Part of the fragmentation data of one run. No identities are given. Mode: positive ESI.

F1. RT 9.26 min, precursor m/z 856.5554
- mz=194.097 int=100
- mz=686.433 int=31
- mz=195.101 int=23
- mz=853.601 int=22
- mz=74.960 int=19
- mz=526.336 int=18
- mz=541.725 int=16
- mz=585.326 int=15
- mz=649.444 int=14
- mz=671.757 int=14
- mz=685.422 int=14
- mz=184.100 int=14
- mz=654.572 int=13
- mz=196.104 int=13

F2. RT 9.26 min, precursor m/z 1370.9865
- mz=663.446 int=100
- mz=703.398 int=74
- mz=664.448 int=45
- mz=551.326 int=45
- mz=551.339 int=44
- mz=607.380 int=44
- mz=552.351 int=34
- mz=607.420 int=33
- mz=685.440 int=32
- mz=495.263 int=30
- mz=709.495 int=30
- mz=708.503 int=29
- mz=704.404 int=28
- mz=709.510 int=25

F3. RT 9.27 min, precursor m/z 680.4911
- mz=439.205 int=100
- mz=495.265 int=94
- mz=551.326 int=59
- mz=383.138 int=34
- mz=496.268 int=34
- mz=440.208 int=25
- mz=607.390 int=24
- mz=384.142 int=22
- mz=608.401 int=18
- mz=663.446 int=17
- mz=552.327 int=15
- mz=497.265 int=13
- mz=147.116 int=11
- mz=664.456 int=10

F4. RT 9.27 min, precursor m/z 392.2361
- mz=147.116 int=100
- mz=287.030 int=96
- mz=305.044 int=80
- mz=251.011 int=75
- mz=269.025 int=72
- mz=148.117 int=51
- mz=194.953 int=51
- mz=270.021 int=40
- mz=293.066 int=37
- mz=253.021 int=33
- mz=203.165 int=31
- mz=103.054 int=27
- mz=290.134 int=27
- mz=148.861 int=26

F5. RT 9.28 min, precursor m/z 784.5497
- mz=122.099 int=100
- mz=747.399 int=78
- mz=124.087 int=48
- mz=765.389 int=35
- mz=405.861 int=32
- mz=439.199 int=31
- mz=765.428 int=30
- mz=602.281 int=30
- mz=748.409 int=29
- mz=685.436 int=28
- mz=516.841 int=27
- mz=496.287 int=27
- mz=592.295 int=27
- mz=679.372 int=27

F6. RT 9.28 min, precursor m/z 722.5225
- mz=685.434 int=100
- mz=686.435 int=42
- mz=439.206 int=10
- mz=383.135 int=7
- mz=703.439 int=7
- mz=682.436 int=5
- mz=687.436 int=5
- mz=459.344 int=5
- mz=608.392 int=5
- mz=509.695 int=4
- mz=600.709 int=4
- mz=319.050 int=4
- mz=464.262 int=4
- mz=551.296 int=4

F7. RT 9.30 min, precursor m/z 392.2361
- mz=147.117 int=100
- mz=251.013 int=81
- mz=287.034 int=72
- mz=305.044 int=65
- mz=269.022 int=42
- mz=119.086 int=39
- mz=102.928 int=35
- mz=293.059 int=31
- mz=212.964 int=30
- mz=311.069 int=27
- mz=194.951 int=25
- mz=132.090 int=21
- mz=323.053 int=19
- mz=230.963 int=19

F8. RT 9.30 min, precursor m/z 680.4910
- mz=551.330 int=100
- mz=495.263 int=94
- mz=439.203 int=79
- mz=607.380 int=54
- mz=608.391 int=49
- mz=552.330 int=45
- mz=496.267 int=44
- mz=214.918 int=33
- mz=663.452 int=32
- mz=345.940 int=28
- mz=450.222 int=27
- mz=522.617 int=27
- mz=680.484 int=27
- mz=433.253 int=26

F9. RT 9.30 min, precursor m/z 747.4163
- mz=747.407 int=100
- mz=685.418 int=45
- mz=686.434 int=29
- mz=558.633 int=28
- mz=642.953 int=28
- mz=720.939 int=26
- mz=151.985 int=25
- mz=475.210 int=24
- mz=567.266 int=24
- mz=160.883 int=22
- mz=705.610 int=22
- mz=719.422 int=22
- mz=302.165 int=21
- mz=531.229 int=21

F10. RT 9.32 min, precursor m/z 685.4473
- mz=359.176 int=100
- mz=377.722 int=96
- mz=174.920 int=87
- mz=492.873 int=87
- mz=531.798 int=87
- mz=682.925 int=87
- mz=202.055 int=85
- mz=233.928 int=81
- mz=263.935 int=79
- mz=677.179 int=79
- mz=437.210 int=77
- mz=264.297 int=73
- mz=452.151 int=73
- mz=339.389 int=69

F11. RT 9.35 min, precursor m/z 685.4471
- mz=214.916 int=100
- mz=492.843 int=83
- mz=446.014 int=77
- mz=618.201 int=69
- mz=273.961 int=63
- mz=288.039 int=59
- mz=497.275 int=59
- mz=612.163 int=59
- mz=553.345 int=56
- mz=267.865 int=55
- mz=383.134 int=55
- mz=344.856 int=54
- mz=470.186 int=52
- mz=679.559 int=51

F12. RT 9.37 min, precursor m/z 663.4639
- mz=495.267 int=100
- mz=439.201 int=89
- mz=383.140 int=55
- mz=552.325 int=43
- mz=551.325 int=35
- mz=496.267 int=30
- mz=327.070 int=18
- mz=440.223 int=18
- mz=607.390 int=17
- mz=384.145 int=15
- mz=440.189 int=15
- mz=555.036 int=15
- mz=609.413 int=15
- mz=224.924 int=14

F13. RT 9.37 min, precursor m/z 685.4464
- mz=547.368 int=100
- mz=658.325 int=93
- mz=203.864 int=80
- mz=558.211 int=79
- mz=682.472 int=76
- mz=537.721 int=74
- mz=304.359 int=73
- mz=407.338 int=73
- mz=486.509 int=67
- mz=523.623 int=67
- mz=578.341 int=67
- mz=214.923 int=66
- mz=626.328 int=66
- mz=668.398 int=66

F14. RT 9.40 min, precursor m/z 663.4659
- mz=439.201 int=100
- mz=551.327 int=70
- mz=440.207 int=49
- mz=495.260 int=49
- mz=496.255 int=44
- mz=552.311 int=43
- mz=383.144 int=32
- mz=552.354 int=29
- mz=250.936 int=27
- mz=327.996 int=26
- mz=458.099 int=25
- mz=186.926 int=25
- mz=576.700 int=24
- mz=533.254 int=24

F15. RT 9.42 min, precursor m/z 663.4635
- mz=495.266 int=100
- mz=439.204 int=71
- mz=384.142 int=67
- mz=551.328 int=56
- mz=607.401 int=47
- mz=79.047 int=40
- mz=552.329 int=39
- mz=496.268 int=38
- mz=383.140 int=36
- mz=363.164 int=30
- mz=307.100 int=29
- mz=553.340 int=29
- mz=438.401 int=28
- mz=327.069 int=27

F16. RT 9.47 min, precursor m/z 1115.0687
- mz=194.034 int=100
- mz=196.032 int=41
- mz=195.946 int=15
- mz=182.919 int=15
- mz=80.910 int=14
- mz=83.997 int=14
- mz=843.369 int=13
- mz=195.036 int=12
- mz=912.993 int=12
- mz=983.929 int=11
- mz=139.976 int=11
- mz=192.020 int=10
- mz=711.241 int=10
- mz=889.476 int=10

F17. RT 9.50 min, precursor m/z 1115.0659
- mz=194.036 int=100
- mz=196.031 int=39
- mz=973.934 int=13
- mz=163.998 int=13
- mz=197.048 int=12
- mz=192.029 int=12
- mz=204.034 int=12
- mz=942.276 int=12
- mz=202.024 int=11
- mz=152.032 int=10
- mz=181.935 int=10
- mz=903.689 int=10
- mz=947.519 int=10
- mz=834.663 int=9

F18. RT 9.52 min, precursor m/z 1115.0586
- mz=194.035 int=100
- mz=196.033 int=36
- mz=192.018 int=15
- mz=941.739 int=15
- mz=195.035 int=14
- mz=177.012 int=13
- mz=107.923 int=13
- mz=175.152 int=13
- mz=821.046 int=13
- mz=174.009 int=12
- mz=202.012 int=12
- mz=169.045 int=11
- mz=382.285 int=11
- mz=565.036 int=10

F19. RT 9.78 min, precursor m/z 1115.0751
- mz=194.035 int=100
- mz=118.039 int=24
- mz=737.497 int=21
- mz=821.193 int=20
- mz=77.103 int=19
- mz=170.840 int=19
- mz=192.017 int=18
- mz=195.035 int=18
- mz=174.031 int=18
- mz=149.017 int=17
- mz=176.021 int=17
- mz=701.648 int=17
- mz=195.066 int=16
- mz=196.034 int=16

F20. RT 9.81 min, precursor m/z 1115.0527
- mz=194.034 int=100
- mz=196.029 int=54
- mz=774.516 int=31
- mz=115.842 int=31
- mz=194.080 int=29
- mz=706.763 int=29
- mz=228.975 int=28
- mz=147.042 int=28
- mz=204.017 int=28
- mz=191.001 int=25
- mz=803.671 int=25
- mz=197.028 int=25
- mz=596.127 int=24
- mz=449.429 int=24

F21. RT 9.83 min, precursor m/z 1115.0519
- mz=194.034 int=100
- mz=196.029 int=40
- mz=174.010 int=21
- mz=150.995 int=18
- mz=187.816 int=16
- mz=399.889 int=16
- mz=639.702 int=16
- mz=125.020 int=15
- mz=564.685 int=15
- mz=808.836 int=14
- mz=922.054 int=14
- mz=536.222 int=13
- mz=874.457 int=13
- mz=223.982 int=12

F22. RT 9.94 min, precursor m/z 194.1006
- mz=194.097 int=100
- mz=152.061 int=52
- mz=151.054 int=36
- mz=192.090 int=31
- mz=139.022 int=25
- mz=176.064 int=25
- mz=178.920 int=22
- mz=81.950 int=21
- mz=83.922 int=21
- mz=191.073 int=19
- mz=140.063 int=17
- mz=142.066 int=15
- mz=179.072 int=13
- mz=177.064 int=12

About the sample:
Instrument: maXis
Run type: standard
Dose: 10 µM
Extract: methanol
Study: NIH Pharmacologically Active Library
Accession: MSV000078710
